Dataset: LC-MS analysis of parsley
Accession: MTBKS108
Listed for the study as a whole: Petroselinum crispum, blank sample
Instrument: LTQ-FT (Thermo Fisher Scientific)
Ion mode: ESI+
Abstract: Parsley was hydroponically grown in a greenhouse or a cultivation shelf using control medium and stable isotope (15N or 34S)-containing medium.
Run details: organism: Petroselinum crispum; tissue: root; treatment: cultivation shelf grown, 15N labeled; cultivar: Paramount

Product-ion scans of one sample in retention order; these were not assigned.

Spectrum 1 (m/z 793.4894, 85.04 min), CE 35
283.1626 26
337.3495 37
345.1735 21
351.0043 18
449.2056 38
466.0925 21
472.5233 21
483.7946 20
550.5573 19
551.8118 40
552.6082 26
563.4266 31
600.1065 28
606.2906 22
617.3927 34
634.2985 18
655.5715 36
662.8027 73
682.5937 43
696.2518 25
707.6605 20
723.5554 22
733.8925 35
751.3329 34
758.5565 22
775.5561 100
776.7299 46
777.6426 21

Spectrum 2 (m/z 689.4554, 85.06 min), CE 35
340.0210 12
343.7320 17
361.3316 16
385.7078 8
423.2324 9
450.4224 8
470.3433 12
487.4022 10
489.3607 8
494.5345 37
495.5097 100
505.3619 12
517.3389 20
521.5577 10
528.9116 11
536.9604 10
542.5515 9
549.4709 8
603.8194 19
624.4747 16
628.5729 8
629.5292 11
631.1910 22
639.5179 21
644.2718 8
653.4456 14
671.2275 56
671.8478 10

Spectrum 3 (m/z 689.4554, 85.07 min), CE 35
306.0968 14
340.0821 7
343.0406 6
345.1849 20
361.1395 21
388.1831 10
413.1755 6
487.2990 6
495.5051 100
496.5689 47
498.3516 7
508.2979 12
517.3895 25
535.6981 7
543.2808 10
544.4249 7
559.2191 9
559.8494 9
561.1884 9
573.5866 16
610.1050 7
616.5748 13
626.2076 6
629.6645 13
632.5007 6
648.8278 6
671.6314 37
672.6392 34

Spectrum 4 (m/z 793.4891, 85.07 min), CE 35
337.6685 11
345.3721 12
381.4485 17
448.4037 14
459.7686 18
463.4177 13
538.2873 11
540.4843 16
542.2893 12
551.4403 38
552.4446 17
565.6093 10
592.6750 13
612.6460 12
614.4890 34
649.6111 20
663.6993 12
664.4517 26
666.0480 20
679.2792 15
682.6025 10
689.9341 12
733.6641 33
738.9471 13
750.5530 12
762.3843 13
775.6872 100
776.6355 65

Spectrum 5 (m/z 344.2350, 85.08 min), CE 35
163.0345 5
173.1343 14
175.1385 5
177.1236 6
186.1465 8
187.1236 29
188.9454 10
195.1480 8
201.1093 16
206.0647 10
207.0577 19
215.1617 8
221.1578 9
229.1830 11
231.2035 9
243.0403 11
244.0997 12
245.1475 42
246.1040 12
247.2226 20
257.1929 6
261.3057 7
273.2029 16
284.2515 19
285.2169 100
299.3331 11
309.3515 7
327.3779 37

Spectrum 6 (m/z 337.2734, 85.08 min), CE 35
96.9921 11
105.0378 17
107.0178 26
108.9840 47
111.1530 10
119.0865 28
121.0612 63
123.0991 32
133.0818 44
135.0725 41
147.0595 51
149.1636 49
151.0732 19
161.1560 54
163.1418 34
165.0480 18
173.2169 8
175.1632 50
177.0989 13
179.2198 19
189.1674 37
193.1426 8
195.0266 8
203.1156 10
221.2265 10
245.2870 75
263.2183 100
319.3328 30

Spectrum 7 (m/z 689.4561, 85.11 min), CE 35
301.0864 3
305.3272 6
345.2656 16
361.1703 8
379.3739 5
398.0300 3
402.2800 5
424.3303 4
458.2594 4
461.1039 4
469.4285 3
471.5234 4
483.0992 5
487.3193 6
493.7162 4
495.5184 100
496.4749 46
518.3170 12
574.3963 3
601.4120 7
616.0126 13
625.2911 8
645.5257 3
646.6500 4
654.6795 4
662.5849 3
671.5843 32
672.6616 7

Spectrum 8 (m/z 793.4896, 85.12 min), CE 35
326.2997 10
333.2836 20
342.3768 10
419.3070 9
449.3759 12
450.4503 14
457.8257 14
512.7938 13
530.3055 12
551.5547 22
552.6657 21
565.5953 22
575.8093 13
595.6733 12
619.5370 15
621.7111 17
622.6566 12
627.7288 11
647.7457 18
649.9050 17
652.7796 10
663.0458 11
681.5906 19
711.5587 9
733.5898 17
758.7496 16
775.8769 100
776.6525 79

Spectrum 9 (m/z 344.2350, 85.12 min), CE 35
161.1232 6
173.0589 10
175.1673 6
186.2324 7
187.1287 27
189.0542 7
195.1313 8
201.2041 16
206.0754 10
207.1777 19
215.1711 8
221.2030 7
229.1301 8
231.2172 8
233.1803 5
235.1954 5
243.1914 6
244.2220 15
245.1509 35
246.1860 13
247.1969 20
261.2490 9
267.3222 5
271.2886 5
273.3126 16
284.2551 20
285.2362 100
327.3588 35

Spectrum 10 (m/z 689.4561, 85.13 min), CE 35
325.1657 10
343.2717 24
345.4091 11
359.4330 33
361.4385 12
387.0682 10
398.4369 10
413.1959 13
427.3087 16
449.3690 12
487.4384 9
496.5469 64
497.2903 19
505.1541 16
521.6290 10
551.4316 13
569.4144 10
587.4984 15
589.8928 10
604.0529 10
631.6944 12
632.5620 11
633.6107 17
657.7288 15
668.3011 11
669.1066 11
672.8917 17
673.7075 100

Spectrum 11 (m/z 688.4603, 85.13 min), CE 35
225.2615 24
277.7590 20
319.3116 16
345.1278 23
414.8472 23
469.4893 18
471.4570 22
476.6746 36
494.5588 16
498.5036 27
506.2070 27
519.4034 32
526.5042 25
530.4975 21
548.6769 24
549.9830 25
566.6602 18
606.6066 25
613.0530 45
620.7486 55
627.3165 27
628.4035 23
630.5407 25
645.5118 31
651.6481 17
669.4673 83
670.5573 100
685.8320 80

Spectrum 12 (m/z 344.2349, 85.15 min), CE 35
161.0469 5
163.0751 6
173.0357 14
175.1496 6
186.0587 6
187.0300 29
189.1007 6
194.1492 5
195.1990 7
201.1041 16
206.0766 12
207.0750 21
215.0054 10
221.2261 8
229.1550 10
231.2452 8
243.1685 9
244.1671 13
245.1446 37
246.2126 13
247.1865 17
261.2323 9
273.2022 14
283.2787 6
284.2989 24
285.2599 100
326.2546 10
327.3343 39

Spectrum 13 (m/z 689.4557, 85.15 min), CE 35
210.9348 9
315.1022 9
327.2344 13
345.2219 18
407.3198 16
454.4952 11
457.7610 10
482.7070 9
495.5052 45
496.5344 100
497.6525 23
505.4061 15
509.2911 22
514.5047 16
519.5720 14
544.4828 15
560.6714 9
565.6915 11
571.6016 14
585.8625 13
617.7299 10
637.3701 19
644.8774 12
646.7966 16
655.8323 12
673.6096 66
676.3150 9
677.0678 9

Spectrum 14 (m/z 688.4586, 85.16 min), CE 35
197.0823 30
299.1578 29
342.4259 53
357.3600 25
363.3644 40
381.2876 49
413.2448 25
417.2290 40
441.8641 38
479.3859 38
494.7449 19
517.5884 31
522.1228 44
535.0416 54
558.7225 39
566.8007 74
600.5795 39
616.3230 38
627.6901 65
629.4720 57
640.5287 24
642.0222 26
653.5328 99
655.6693 26
661.4022 32
669.8278 100
670.5167 43
671.6485 31

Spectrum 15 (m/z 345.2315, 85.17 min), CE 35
173.0936 9
174.1320 9
187.0710 17
188.0525 23
195.0861 9
196.1470 9
201.1964 9
202.1350 12
207.1800 21
208.0867 19
216.2034 7
222.1497 7
230.2136 9
232.2088 7
236.2629 7
244.1652 7
245.1789 18
246.1554 38
247.1502 21
248.2052 13
258.2857 7
274.3289 17
286.2758 100
287.3597 15
300.1881 12
310.2551 9
328.2260 49
329.2680 7

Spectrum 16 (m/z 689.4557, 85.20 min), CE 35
319.1387 12
345.3605 35
411.2116 15
449.4020 14
459.5203 12
495.8376 66
497.7225 33
517.7344 12
518.7729 22
520.1246 28
529.8714 14
530.5749 11
559.8798 18
571.4987 11
591.5367 15
601.3635 17
603.5386 18
615.8945 19
617.5486 19
619.6902 14
631.4938 12
633.5827 22
647.5764 17
649.0461 30
655.4689 16
659.4084 11
672.9404 56
673.7130 100

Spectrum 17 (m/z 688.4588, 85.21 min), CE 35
220.2311 16
269.9784 15
343.0298 40
346.1465 16
376.4155 15
406.4235 21
428.3478 22
439.2498 37
464.0544 23
478.4600 33
491.5433 19
493.4209 67
494.5227 35
497.7175 16
500.3643 42
557.5760 31
624.5953 14
627.8184 41
628.5887 62
631.8180 31
632.7178 19
641.7626 22
642.7898 29
644.3447 22
652.6144 25
669.7550 100
670.5428 89
671.7783 46

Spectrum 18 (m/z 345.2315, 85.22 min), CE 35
173.0254 9
174.1261 9
187.1122 17
188.0645 21
189.1428 7
195.0750 7
196.1638 8
201.0771 7
202.1516 15
207.1542 19
208.1125 18
216.1669 6
222.1432 7
230.2009 7
232.2125 9
236.2422 9
244.2787 7
245.1947 15
246.1928 36
247.1614 15
248.1644 13
274.2446 11
286.2588 100
287.2721 13
300.3182 8
310.2877 9
328.2668 44
329.3940 8

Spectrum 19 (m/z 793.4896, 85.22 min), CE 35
276.2083 10
311.2190 16
320.8131 15
411.1948 16
414.0482 10
451.0708 18
459.2982 24
487.4012 10
501.4883 15
509.4131 17
541.5377 9
553.7160 22
583.4846 22
590.8663 20
608.8890 11
623.6190 22
649.2652 16
659.4637 11
675.7727 13
676.6025 14
679.6208 20
719.5843 11
735.4816 31
763.7639 28
766.5272 16
777.1050 100
777.7697 62
780.7935 13

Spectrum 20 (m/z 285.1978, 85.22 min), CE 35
131.1122 14
135.0782 10
137.0521 10
145.0634 11
149.0997 40
159.0431 8
161.1473 24
163.1422 10
171.1761 6
173.0716 43
175.1532 18
177.1192 5
185.1092 9
186.0457 15
187.1522 100
189.2043 10
199.2433 8
200.2092 15
201.1216 56
214.2342 6
215.2188 28
229.1989 13
231.2536 8
243.1436 63
255.1512 20
257.2110 30
267.2251 20
268.3217 9

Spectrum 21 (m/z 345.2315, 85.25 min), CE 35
162.1178 6
173.0827 7
174.1391 10
187.0711 15
188.0987 21
189.1628 7
190.1453 5
195.0247 9
196.1233 7
201.1622 7
202.1202 10
207.1698 18
208.1701 21
216.1936 6
221.1485 5
222.1447 8
230.1335 7
232.2946 6
236.2043 7
244.1743 6
245.1509 18
246.1465 36
247.1617 18
248.2027 15
262.2412 6
274.2819 13
286.3016 100
328.2570 39

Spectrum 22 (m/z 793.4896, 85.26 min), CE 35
333.3354 18
346.1777 22
374.3099 15
411.6608 16
467.7066 12
495.1913 14
507.5349 14
539.3663 12
547.3838 13
553.0400 28
569.5763 12
573.8181 12
589.4954 12
597.6638 13
607.4477 14
608.4327 13
614.8024 29
615.5192 21
629.3140 15
666.9323 14
697.4305 30
711.8304 21
737.4188 14
745.6623 21
750.6252 16
763.5795 24
776.9158 36
777.5930 100

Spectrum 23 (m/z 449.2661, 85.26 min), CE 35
169.0244 10
170.0650 2
187.0485 2
263.3192 5
264.3246 3
303.2328 2
337.3182 100
404.2674 4
431.2386 40
432.2675 18

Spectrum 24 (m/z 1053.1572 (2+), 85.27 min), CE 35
366.6522 31
544.8003 49
594.5538 63
615.9864 63
622.0754 85
670.4973 67
707.5848 61
708.7546 100
709.9568 56
715.4587 33
750.4256 35
758.7609 31
787.6582 89
791.3964 68
854.5985 67
878.6096 96
880.1897 78
920.4818 48
922.4546 29
966.2650 38
993.9941 53
1006.2866 57
1016.9363 38
1017.6414 26
1020.2997 51
1035.5608 80
1037.6658 81
1706.3318 34

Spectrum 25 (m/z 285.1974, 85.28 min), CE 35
131.0240 13
133.0986 6
135.0015 13
137.0717 7
145.0339 8
149.0409 53
159.1483 10
161.0025 23
163.0916 12
171.0147 5
173.0369 38
175.0708 12
185.0780 9
186.1897 17
187.0564 100
189.0792 16
199.2084 5
200.1782 22
201.1919 43
215.2040 30
229.2525 24
231.2220 9
241.2711 6
243.1237 74
255.1675 13
257.3039 30
267.1034 24
283.1725 5

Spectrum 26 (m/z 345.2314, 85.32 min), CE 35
161.1015 6
163.1068 5
173.1368 15
175.1502 7
177.0825 8
187.0524 32
189.1596 6
195.1695 10
201.1869 15
207.0757 37
215.1398 8
221.1246 9
229.1876 10
231.2650 9
235.0818 13
243.1386 7
245.0740 45
246.1666 10
247.1566 17
257.2715 7
261.2805 7
271.1656 4
273.2859 16
285.1993 100
299.3295 10
303.3743 5
309.2954 8
327.2923 48

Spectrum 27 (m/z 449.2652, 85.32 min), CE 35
169.0165 8
263.1999 5
337.4093 100
403.3586 2
430.6517 10
431.3527 31

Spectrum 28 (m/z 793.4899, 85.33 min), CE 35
293.2120 10
329.7272 15
411.4427 18
447.5125 9
473.2678 24
519.4629 20
530.3085 11
542.1642 9
552.4211 13
559.6722 13
615.5678 31
621.6411 15
623.5275 15
629.5702 19
659.8261 9
665.6724 13
683.4583 10
709.7261 18
719.7220 14
735.6336 15
737.4271 15
745.6935 17
751.7648 32
758.5997 11
759.3558 13
763.6817 10
776.7333 29
777.6928 100

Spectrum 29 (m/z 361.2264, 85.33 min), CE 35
195.1024 7
245.2679 3
259.2526 2
277.2179 3
283.2931 4
289.3285 2
301.2001 9
315.3924 10
325.1934 5
332.2003 2
333.3911 21
342.3315 9
343.3026 100

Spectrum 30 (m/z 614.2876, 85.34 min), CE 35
233.2477 11
244.9538 13
251.2043 16
267.2888 11
341.9766 11
343.3028 42
361.2156 15
388.2990 18
421.3609 12
422.5132 11
430.2171 9
441.4803 14
467.1196 8
499.6611 15
509.6103 19
514.7747 17
516.3569 9
553.4865 9
554.6777 27
555.4620 17
568.1252 25
577.4708 13
578.3983 11
581.3779 14
595.5234 100
596.5994 74
597.4937 13
605.9448 14
